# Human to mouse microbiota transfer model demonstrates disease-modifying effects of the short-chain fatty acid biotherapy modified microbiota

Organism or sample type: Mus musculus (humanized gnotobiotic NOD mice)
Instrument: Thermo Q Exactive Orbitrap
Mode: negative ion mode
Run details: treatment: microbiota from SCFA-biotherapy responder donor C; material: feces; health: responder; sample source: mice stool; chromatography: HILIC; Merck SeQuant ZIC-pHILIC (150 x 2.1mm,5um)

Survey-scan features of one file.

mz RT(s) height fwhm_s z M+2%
179.082 531 8.0e5 22 - -
117.056 531 6.6e5 35 - -
197.056 531 6.2e5 53 - -
273.110 531 4.7e5 18 - -
351.156 531 3.5e5 20 - -
858.179 531 3.4e5 17 - -
279.098 531 3.4e5 12 - -
209.046 531 2.9e5 35 - -
350.089 531 2.8e5 23 - -
199.080 531 2.8e5 12 - -
182.997 532 1.0e6 12 - -
170.082 532 4.8e5 27 - -
223.109 532 4.1e5 20 - -
317.197 532 3.9e5 17 - -
356.149 532 3.4e5 5 - -
221.024 532 3.3e5 17 - -
251.103 532 2.7e5 7 - -
331.101 532 1.2e6 17 - -
174.113 532 3.7e5 9 - -
207.066 532 3.5e5 11 - -
405.176 532 3.1e5 13 - -
258.656 532 3.0e5 17 - -
235.119 532 2.8e5 19 - -
449.107 532 2.6e5 15 - -
376.151 533 4.5e5 38 - -
161.034 533 3.1e5 8 - -
122.061 533 2.8e5 25 - -
281.066 534 1.1e6 20 - -
428.586 534 1.0e6 19 - -
341.134 534 8.1e5 30 - -
264.018 534 5.8e5 18 - -
329.087 534 4.9e5 36 - -
158.095 534 3.5e5 14 - -
435.176 534 3.3e5 29 - -
218.013 534 3.0e5 22 - -
568.137 534 2.6e5 5 - -
367.102 534 2.5e5 9 - -
147.066 535 1.6e6 35 - -
219.051 535 1.3e6 34 - -
355.150 535 9.9e5 29 - -
857.177 535 7.2e5 20 - -
260.023 535 6.4e5 18 - -
358.114 535 5.3e5 26 - -
236.079 535 4.5e5 15 - -
222.097 535 3.6e5 15 - -
351.039 535 3.0e5 16 - -
255.098 536 1.9e6 20 - -
346.114 536 5.5e5 19 - -
454.136 536 4.6e5 18 - -
381.166 536 3.4e5 31 - -
378.119 536 2.9e5 9 - -
563.140 536 2.9e5 14 - -
289.093 537 2.8e6 27 - -
298.106 537 7.9e5 18 - -
258.155 537 7.3e5 21 - -
197.082 537 3.6e5 34 - -
223.072 537 3.1e5 23 - -
183.066 538 2.6e6 17 - -
145.066 538 7.1e5 15 - -
254.114 538 6.9e5 19 - -
174.085 539 1.1e6 35 - -
276.087 539 3.8e5 26 - -
316.083 539 3.1e5 15 - -
253.119 539 2.9e5 10 - -
266.066 540 1.1e6 46 - -
383.166 540 9.0e5 17 - -
185.068 540 5.7e5 15 - -
465.151 540 4.5e5 29 - -
231.123 540 2.8e5 35 - -
201.088 540 2.7e5 25 - -
259.130 540 2.6e5 7 - -
345.117 540 2.6e5 5 - -
398.141 540 2.5e5 7 - -
413.080 541 1.6e6 17 - -
129.019 541 6.9e5 18 - -
437.155 541 5.2e5 25 - -
421.131 541 5.1e5 55 - -
227.003 541 4.4e5 23 - -
178.044 541 3.6e5 13 - -
315.121 541 3.2e5 21 - -
197.118 541 3.0e5 60 - -
359.123 541 2.8e5 13 - -
246.134 541 2.7e5 11 - -
194.082 541 2.6e5 22 - -
320.079 541 2.5e5 9 - -
109.029 542 6.5e5 20 - -
514.325 542 3.7e5 150 - -
579.134 542 3.3e5 25 - -
125.035 542 3.1e5 11 - -
156.049 542 2.8e5 8 - -
243.087 542 1.6e6 34 - -
267.110 542 7.5e5 17 - -
179.058 542 3.8e5 16 - -
403.123 542 3.7e5 68 - -
331.615 542 3.7e5 18 - -
258.061 542 3.4e5 26 - -
150.042 542 3.3e5 14 - -
196.061 543 1.3e6 104 - -
184.044 543 1.2e6 17 - -
232.028 543 1.0e6 55 - -
232.119 543 9.8e5 19 - -
141.056 543 8.4e5 57 - -
229.098 543 8.1e5 21 - -
343.102 543 7.9e5 33 - -
220.073 543 4.9e5 22 - -
203.092 543 4.4e5 99 - -
321.109 543 3.8e5 45 - -
290.068 543 3.6e5 56 - -
391.118 543 3.0e5 15 - -
209.056 543 2.7e5 20 - -
209.082 544 7.1e5 15 - -
283.046 544 3.8e5 33 - -
260.077 544 3.4e5 5 - -
406.161 544 3.2e5 9 - -
348.154 544 3.2e5 10 - -
415.123 544 3.1e5 12 - -
355.166 544 2.8e5 5 - -
338.124 544 2.7e5 8 - -
314.088 544 2.6e5 6 - -
262.083 545 2.0e6 21 - -
130.051 545 3.5e5 92 - -
153.067 545 3.0e5 35 - -
219.740 546 1.6e6 17 - -
187.109 546 1.5e6 23 - -
294.146 546 6.8e5 17 - -
256.130 546 6.0e5 19 - -
289.128 546 3.4e5 17 - -
333.028 546 2.9e5 11 - -
174.113 546 2.9e5 12 - -
357.098 546 2.8e5 9 - -
413.581 547 8.2e5 19 - -
276.098 547 5.3e5 22 - -
285.040 547 4.7e5 22 - -
306.182 547 4.7e5 21 - -
360.128 547 2.6e5 13 - -
221.012 548 1.1e6 15 - -
156.030 549 9.6e5 18 - -
120.045 549 4.2e5 18 - -
269.150 549 3.5e5 18 - -
335.124 549 3.3e5 17 - -
465.234 549 3.1e5 19 - -
375.129 549 2.7e5 5 - -
155.035 550 8.1e5 38 - -
178.087 550 4.2e5 15 - -
232.064 550 2.8e5 12 - -
211.028 551 1.1e6 15 - -
303.072 551 9.8e5 64 - -
148.077 551 9.1e5 15 - -
314.123 551 7.0e5 44 - -
263.034 551 6.9e5 14 - -
169.062 551 6.7e5 22 - -
247.028 551 6.5e5 13 - -
157.062 551 3.6e5 67 - -
143.071 551 3.3e5 25 - -
351.156 551 3.1e5 49 - -
250.038 551 3.1e5 15 - -
191.002 552 8.3e5 13 - -
205.035 552 4.8e5 35 - -
261.087 552 4.7e5 22 - -
280.094 552 4.5e5 29 - -
237.088 552 2.9e5 22 - -
153.056 552 2.9e5 53 - -
181.062 552 2.5e5 10 - -
191.056 552 1.6e6 31 - -
282.110 552 7.2e5 55 - -
348.129 552 3.7e5 44 - -
162.077 552 3.4e5 20 - -
339.119 552 3.4e5 24 - -
357.167 552 3.4e5 34 - -
414.140 552 3.3e5 39 - -
175.025 553 1.4e6 16 - -
234.062 553 9.9e5 17 - -
347.124 553 7.8e5 26 - -
303.108 553 4.1e5 18 - -
167.002 553 3.2e5 15 - -
809.394 553 3.2e5 17 - -
269.462 553 3.1e5 13 - -
122.025 553 3.0e5 25 - -
141.019 553 2.9e5 35 - -
296.077 553 2.7e5 18 - -
455.140 554 1.4e6 26 1 -
537.123 554 8.9e5 16 1 -
373.160 554 3.0e5 28 - -
318.066 554 2.7e5 6 - -
236.104 555 7.4e5 21 - -
204.033 555 4.0e5 61 - -
317.085 555 3.0e5 30 - -
371.218 556 9.5e5 70 - -
268.059 556 9.2e5 17 - -
222.974 556 8.7e5 14 - -
251.023 556 6.4e5 15 - -
369.049 556 4.4e5 16 - -
267.098 556 4.2e5 43 - -
248.056 556 3.7e5 19 - -
253.036 556 3.2e5 26 - -
336.156 556 3.1e5 11 - -
390.049 556 2.8e5 13 - -
282.044 556 2.8e5 13 - -
184.061 557 2.0e6 21 - -
404.195 557 1.4e6 22 2 -
253.083 557 4.5e5 44 - -
267.135 557 4.1e5 39 - -
345.131 557 4.0e5 21 - -
405.197 557 3.9e5 18 - -
330.082 557 2.7e5 13 - -
238.083 558 1.6e6 19 - -
134.047 558 1.4e6 16 - -
407.113 558 4.3e5 26 - -
284.126 558 3.5e5 43 - -
216.077 558 3.1e5 17 - -
170.093 558 2.9e5 14 - -
105.055 558 2.5e5 9 - -
182.046 559 2.6e6 15 - -
298.571 559 1.2e6 38 - -
138.056 559 1.0e6 20 - -
144.066 559 8.7e5 30 - -
387.140 559 6.3e5 77 - -
335.060 559 5.1e5 14 - -
436.149 559 4.2e5 14 - -
230.089 559 3.7e5 20 - -
112.040 559 3.3e5 80 - -
296.617 559 2.6e5 11 - -
190.018 560 2.0e6 18 - -
114.056 560 1.8e6 21 - -
210.041 560 8.0e5 16 - -
214.035 560 3.8e5 30 - -
381.077 560 3.7e5 25 - -
407.156 560 3.2e5 15 - -
394.113 560 3.1e5 16 - -
382.114 560 3.1e5 18 - -
123.032 560 2.7e5 23 - -
352.187 560 2.7e5 26 - -
342.119 561 5.1e5 70 - -
164.035 561 2.5e5 19 - -
121.058 562 1.5e6 13 - -
165.066 562 6.6e5 38 - -
135.031 562 4.0e5 11 - -
252.099 562 3.7e5 14 - -
188.000 562 2.8e5 14 - -
463.088 562 2.7e5 20 - -
173.045 562 1.8e6 33 - -
174.077 562 1.4e6 70 - -
377.156 562 9.3e5 49 - -
266.103 562 6.7e5 24 - -
103.040 562 3.0e5 24 - -
166.003 562 2.8e5 9 - -
277.217 562 2.6e5 15 - -
371.076 563 1.8e6 10 - -
381.130 563 4.5e5 39 - -
154.014 563 4.0e5 17 - -
213.051 564 1.2e6 17 - -
150.056 564 7.3e5 37 - -
252.054 564 6.8e5 15 - -
305.161 564 6.6e5 129 - -
369.112 564 4.6e5 23 - -
251.113 564 4.4e5 39 - -
365.134 564 3.7e5 21 - -
227.115 564 3.0e5 13 - -
432.122 564 2.8e5 15 - -
282.061 564 2.8e5 21 - -
332.077 565 1.6e6 17 1 -
267.047 565 1.0e6 17 - -
225.040 565 6.6e5 14 - -
185.105 565 5.0e5 32 - -
301.140 565 4.8e5 60 - -
316.034 565 4.7e5 10 - -
173.093 565 2.6e5 16 - -
273.061 566 1.8e6 24 - -
101.024 566 7.0e5 56 - -
153.037 566 4.2e5 17 - -
295.082 566 3.3e5 9 - -
242.025 566 3.0e5 13 - -
247.101 566 2.8e5 19 - -
415.172 566 2.7e5 21 - -
388.123 566 2.7e5 4 - -
275.072 567 9.3e5 24 - -
227.023 567 5.1e5 15 - -
229.017 567 3.3e5 17 - -
368.120 567 3.1e5 11 - -
271.094 567 2.9e5 28 - -
323.137 568 2.6e6 34 1 -
204.051 568 1.8e6 23 - -
399.081 568 6.3e5 24 2 -
163.040 568 5.3e5 17 - -
392.146 568 4.6e5 23 - -
197.032 568 4.2e5 15 - -
198.024 568 3.3e5 15 - -
389.107 568 3.2e5 22 - -
452.214 568 3.2e5 14 - -
378.120 568 2.6e5 15 - -
413.581 569 7.1e5 20 - -
221.046 569 5.2e5 16 - -
249.098 569 4.9e5 36 - -
292.140 569 4.9e5 62 - -
223.108 569 4.2e5 14 - -
214.119 569 4.0e5 17 - -
338.088 569 3.3e5 113 - -
428.085 569 2.9e5 15 - -
203.033 569 2.8e5 6 - -
126.019 570 2.2e6 16 - -
183.066 570 1.7e6 19 - -
123.045 570 1.0e6 20 - -
213.088 570 9.2e5 25 - -
240.028 570 7.5e5 15 - -
281.114 570 5.1e5 42 - -
201.023 570 4.8e5 14 - -
319.141 570 4.2e5 22 - -
222.088 570 3.6e5 30 - -
401.086 570 3.4e5 8 - -
262.039 570 3.1e5 24 - -
112.051 570 2.6e5 20 - -
246.098 571 2.0e6 45 - -
201.051 571 7.2e5 17 - -
167.035 571 5.4e5 26 - -
287.125 571 3.2e5 10 - -
131.035 571 3.2e5 32 - -
383.146 571 2.8e5 22 - -
230.076 571 2.6e5 9 - -
192.067 571 2.6e5 37 - -
159.030 572 2.8e6 18 - -
208.028 572 2.6e6 15 - -
176.056 572 1.2e6 26 - -
187.025 572 9.8e5 15 - -
827.166 572 6.4e5 19 - -
184.073 572 4.7e5 23 - -
386.110 572 4.4e5 19 - -
263.114 572 3.9e5 22 - -
207.051 572 2.9e5 31 - -
403.172 572 1.9e6 79 1 -
164.058 572 1.8e6 14 - -
276.050 572 8.4e5 21 - -
279.135 572 6.8e5 14 - -
135.045 572 6.3e5 22 - -
178.018 572 5.8e5 17 - -
335.125 572 3.5e5 15 - -
157.014 572 2.8e5 19 - -
398.108 572 2.7e5 10 - -
133.050 573 1.9e6 31 - -
479.286 573 4.7e5 20 - -
143.071 573 2.8e5 5 - -
349.140 573 2.6e5 5 - -
110.025 574 4.6e5 17 - -
196.958 574 3.3e5 6 - -
118.051 574 2.6e5 13 - -
164.048 575 2.0e6 14 2 -
413.080 575 1.4e6 22 - -
188.056 575 1.1e6 36 - -
340.609 575 4.5e5 23 - -
356.098 575 3.7e5 46 - -
681.220 575 3.2e5 15 - -
345.130 575 3.0e5 15 - -
371.096 575 2.5e5 5 - -
307.130 576 1.4e6 18 - -
302.088 576 9.4e5 32 - -
139.051 576 5.0e5 38 - -
236.067 576 4.4e5 24 - -
434.166 576 3.3e5 19 - -
209.055 576 2.6e5 6 - -
246.061 577 7.5e5 17 - -
291.072 577 3.5e5 44 - -
210.088 577 3.1e5 15 - -
567.134 578 1.8e6 41 - -
142.087 578 7.9e5 15 - -
266.066 578 6.2e5 22 - -
180.981 578 6.0e5 19 - -
300.072 578 5.2e5 19 - -
191.020 578 3.9e5 22 - -
413.108 578 2.9e5 44 - -
828.168 578 2.8e5 15 - -
273.087 579 7.9e5 12 - -
127.051 579 3.9e5 19 - -
188.076 579 3.2e5 12 - -
277.217 579 2.6e5 13 - -
177.040 580 1.8e6 16 - -
204.087 580 1.8e6 34 1 -
340.106 580 1.1e6 26 - -
206.013 580 1.0e6 17 - -
226.403 580 6.6e5 17 - -
310.177 580 5.9e5 15 - -
449.129 580 3.7e5 20 - -
278.034 580 2.9e5 16 - -
312.072 580 2.8e5 6 - -
283.064 581 1.4e6 45 2 -
160.061 581 1.4e6 42 - -
236.056 581 1.2e6 18 - -
234.098 581 1.0e6 20 - -
342.167 581 8.5e5 56 - -
190.072 581 8.0e5 52 - -
256.119 581 4.5e5 18 - -
238.108 581 4.3e5 51 - -
110.958 581 3.7e5 14 - -
231.123 581 3.6e5 20 - -
184.025 581 3.1e5 20 - -
312.612 581 3.1e5 25 - -
376.123 581 3.0e5 15 - -
302.124 581 2.9e5 33 - -
245.093 582 2.3e6 15 - -
268.047 582 3.5e5 16 - -
278.089 582 3.1e5 12 - -
191.002 582 1.3e6 14 - -
